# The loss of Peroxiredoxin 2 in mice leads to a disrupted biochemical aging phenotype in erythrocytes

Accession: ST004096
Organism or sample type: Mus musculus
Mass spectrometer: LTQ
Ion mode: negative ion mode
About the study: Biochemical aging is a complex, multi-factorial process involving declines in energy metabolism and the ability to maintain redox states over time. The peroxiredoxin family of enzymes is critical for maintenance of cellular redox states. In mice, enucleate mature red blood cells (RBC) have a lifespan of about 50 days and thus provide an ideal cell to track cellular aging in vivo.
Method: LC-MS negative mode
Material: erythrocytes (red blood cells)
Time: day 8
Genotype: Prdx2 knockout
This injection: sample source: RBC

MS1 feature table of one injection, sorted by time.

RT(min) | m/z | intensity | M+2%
4.41 | 236.2 | 2.5e3 | -
4.41 | 429.6 | 2.3e3 | -
4.41 | 296.3 | 2.1e3 | -
4.41 | 431.7 | 1.9e3 | -
4.41 | 479.8 | 1.7e3 | -
4.41 | 412.8 | 1.7e3 | -
4.41 | 404.5 | 1.5e3 | -
4.41 | 380.8 | 1.4e3 | -
4.41 | 446.1 | 1.3e3 | -
4.42 | 374.5 | 3.2e3 | -
4.42 | 339.0 | 2.3e3 | -
4.42 | 674.3 | 1.8e3 | -
4.42 | 586.1 | 1.7e3 | -
4.42 | 338.1 | 1.6e3 | -
4.42 | 335.5 | 1.4e3 | -
4.42 | 673.2 | 1.3e3 | -
4.42 | 611.4 | 1.3e3 | -
4.42 | 540.3 | 1.6e3 | -
4.42 | 604.7 | 1.6e3 | -
4.42 | 408.7 | 1.6e3 | -
4.42 | 426.7 | 1.3e3 | -
4.42 | 477.7 | 1.3e3 | -
4.43 | 206.2 | 5.9e3 | -
4.43 | 387.0 | 2.6e3 | -
4.43 | 260.1 | 1.9e3 | -
4.43 | 484.5 | 1.9e3 | -
4.43 | 380.0 | 1.5e3 | -
4.43 | 433.0 | 1.5e3 | -
4.43 | 384.7 | 1.3e3 | -
4.44 | 212.1 | 3.8e3 | -
4.44 | 250.2 | 2.9e3 | -
4.44 | 372.2 | 1.9e3 | -
4.44 | 325.2 | 1.9e3 | -
4.44 | 367.5 | 1.6e3 | -
4.44 | 459.6 | 1.4e3 | -
4.44 | 446.5 | 1.3e3 | -
4.44 | 561.3 | 1.3e3 | -
4.45 | 524.0 | 1.8e3 | -
4.45 | 504.1 | 1.7e3 | -
4.45 | 476.8 | 1.6e3 | -
